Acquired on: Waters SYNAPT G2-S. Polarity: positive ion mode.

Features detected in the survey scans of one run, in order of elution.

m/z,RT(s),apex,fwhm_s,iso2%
482.3232,544,5.6e3,60,-
123.1171,544,4.7e3,22,-
243.8846,544,3.8e3,68,-
283.2247,549,6.4e4,14,-
227.2009,549,1.7e4,17,-
556.4410,549,8.9e3,38,-
399.2727,549,8.4e3,21,-
455.3488,549,7.2e3,26,-
353.2673,549,4.0e3,54,-
561.3970,549,3.9e3,26,-
347.2559,549,3.0e3,89,-
443.2395,549,2.8e3,26,-
228.2328,553,1.2e5,17,-
541.4209,553,5.4e4,21,-
551.3547,553,2.7e4,17,-
507.3287,553,2.6e4,17,-
327.2506,553,2.6e4,14,-
547.4024,553,2.5e4,17,-
350.2666,553,1.7e4,16,-
463.3028,553,1.4e4,17,-
503.3770,553,1.1e4,12,-
485.3473,553,1.1e4,21,-
578.4627,553,1.0e4,17,-
419.2765,553,9.7e3,21,-
265.2530,553,8.6e3,59,-
331.2247,553,8.1e3,21,-
441.3207,553,8.1e3,12,-
313.2143,553,7.7e3,12,-
705.4891,553,6.7e3,63,-
269.2480,553,6.0e3,17,-
291.2305,553,5.0e3,33,-
247.2424,553,4.7e3,59,-
397.2947,553,4.3e3,35,-
345.2399,553,3.6e3,26,-
439.2665,553,3.2e3,25,-
303.2306,553,3.1e3,89,-
215.8898,553,2.7e3,51,-
580.4238,558,4.4e5,16,18
614.4829,558,7.2e4,12,-
349.2351,558,5.6e3,21,-
700.4474,558,4.8e3,26,-
267.2686,558,4.2e3,77,-
459.3481,558,3.7e3,16,-
249.2581,558,3.2e3,72,-
557.4155,558,3.2e3,46,-
545.3452,558,2.9e3,30,-
594.4385,558,2.9e3,21,-
283.2634,562,5.9e4,42,2
305.2456,562,4.4e4,51,-
492.3799,562,1.7e4,26,-
497.3947,562,1.1e4,25,-
453.2819,562,1.1e4,17,-
293.2111,562,8.9e3,17,-
490.3729,562,7.7e3,21,-
703.4738,562,7.0e3,56,-
600.4673,562,4.6e3,42,-
636.4859,562,4.2e3,21,-
592.4766,562,4.0e3,16,-
241.8843,562,3.9e3,68,-
608.4544,562,3.7e3,17,-
644.4539,562,3.4e3,35,-
707.5023,562,3.2e3,43,-
622.4707,565,6.4e5,21,18
281.0513,565,3.5e4,16,-
644.4928,565,5.3e3,30,-
663.4506,565,3.6e3,26,-
499.3244,565,3.3e3,43,-
618.4210,565,3.1e3,30,-
433.2922,565,2.8e3,63,-
477.3193,565,2.7e3,50,-
702.5349,565,2.7e3,33,-
664.5176,570,9.6e5,25,21
385.2926,570,2.0e5,17,2
297.2406,570,2.0e5,12,-
341.2667,570,1.9e5,17,-
429.3187,570,1.8e5,17,-
363.3107,570,1.8e5,17,-
407.3367,570,1.2e5,17,-
468.3894,570,9.3e4,17,-
473.3448,570,8.9e4,17,-
451.3622,570,4.7e4,17,-
424.3632,570,4.2e4,17,-
319.2844,570,3.4e4,21,-
512.4149,570,3.1e4,17,-
151.0970,570,2.2e4,17,-
445.2922,570,1.7e4,17,-
489.3183,570,1.7e4,21,-
195.1233,570,1.5e4,17,-
517.3705,570,1.5e4,12,-
133.0865,570,1.4e4,17,-
452.3928,570,1.3e4,17,-
482.4047,570,1.0e4,25,-
526.4304,570,1.0e4,25,-
496.4199,570,9.7e3,17,-
532.4199,570,9.6e3,42,-
535.3244,570,8.7e3,22,-
533.3443,570,7.7e3,30,-
470.3968,570,6.7e3,33,-
421.3520,570,6.3e3,26,-
570.4563,570,6.1e3,26,-
239.1491,570,5.8e3,21,-
686.5010,570,5.7e3,42,-
374.3032,570,5.6e3,25,-
465.3774,570,4.8e3,21,-
650.5011,570,4.5e3,25,-
742.4954,570,4.1e3,16,-
581.3311,570,3.7e3,25,-
574.3925,570,3.6e3,42,-
658.5095,570,3.5e3,33,-
693.4567,570,3.4e3,42,-
438.3782,570,3.1e3,26,-
122.9644,570,2.8e3,128,-
443.3343,574,1.3e4,30,-
487.3600,574,1.0e4,21,-
377.2659,574,9.0e3,14,-
553.4212,574,6.4e3,55,-
531.3867,574,5.2e3,17,-
497.3583,574,3.9e3,25,-
699.4444,574,3.8e3,63,-
337.2740,574,3.8e3,81,-
467.2985,574,3.7e3,42,-
750.6086,574,3.6e3,26,-
707.4847,574,3.3e3,59,-
503.3344,574,2.9e3,37,-
821.5804,574,2.8e3,33,-
540.4464,574,2.8e3,43,-
459.3088,574,2.6e3,47,-
601.3717,574,2.5e3,26,-
311.2558,579,1.3e5,14,-
694.5097,579,2.2e4,30,33
351.2521,579,1.0e4,21,-
692.5477,579,6.0e3,30,-
538.4613,579,5.3e3,38,-
407.2770,579,4.7e3,17,-
510.3960,579,3.9e3,29,-
803.5319,579,3.2e3,26,-
256.2639,583,6.3e4,21,-
355.2823,583,5.2e4,17,-
121.1015,583,2.0e4,21,-
399.3079,583,1.2e4,33,-
371.2557,583,6.7e3,17,-
437.2875,583,6.7e3,17,-
701.4573,583,5.9e3,56,48
495.3298,583,4.9e3,26,-
845.5787,583,4.9e3,59,-
383.2776,583,4.2e3,29,-
554.4245,583,3.9e3,54,-
427.3057,583,3.9e3,21,-
697.5059,583,3.2e3,21,-
539.4036,583,2.9e3,26,-
282.2796,587,5.5e4,16,-
425.2872,587,3.0e4,16,-
822.6487,587,2.8e4,42,28
736.5572,587,2.2e4,52,31
481.3141,587,1.0e4,21,-
488.3343,587,9.7e3,16,-
335.1674,587,9.0e3,17,-
609.3596,587,7.9e3,21,-
377.3251,587,7.6e3,30,-
340.3214,587,6.9e3,21,-
688.4842,587,6.7e3,50,-
595.4680,587,6.5e3,104,-
505.3512,587,6.4e3,47,-
521.3451,587,6.4e3,50,-
451.3538,587,6.2e3,26,-
579.3501,587,5.1e3,33,-
778.6034,587,4.9e3,76,35
376.3189,587,4.8e3,33,-
449.3240,587,4.7e3,42,-
797.5787,587,4.5e3,47,-
714.6602,587,4.3e3,50,-
603.3866,587,4.0e3,38,-
561.3760,587,3.8e3,55,-
491.3336,587,3.8e3,68,-
483.3293,587,3.7e3,101,-
819.5616,587,3.6e3,25,-
333.2771,587,3.5e3,42,-
549.3390,587,3.3e3,81,-
575.3920,587,3.3e3,47,-
565.3344,587,3.0e3,21,-
579.3859,587,3.0e3,50,-
677.4636,587,2.9e3,38,-
659.4492,587,2.9e3,80,-
613.4425,587,2.8e3,38,-
637.3901,587,2.7e3,38,-
494.3523,587,2.7e3,38,-
731.5066,587,2.5e3,34,-
355.0705,591,2.0e5,17,21
371.1018,591,1.7e5,17,19
559.1311,591,3.9e4,12,-
207.0330,591,3.0e4,17,-
281.0517,591,3.0e4,17,-
223.0643,591,2.3e4,17,-
547.3597,591,1.9e4,16,-
560.4433,591,1.7e4,38,-
282.2225,591,1.6e4,12,-
266.9993,591,1.2e4,17,-
268.9786,591,9.5e3,17,-
685.4638,591,7.6e3,50,-
248.0597,591,7.5e3,26,-
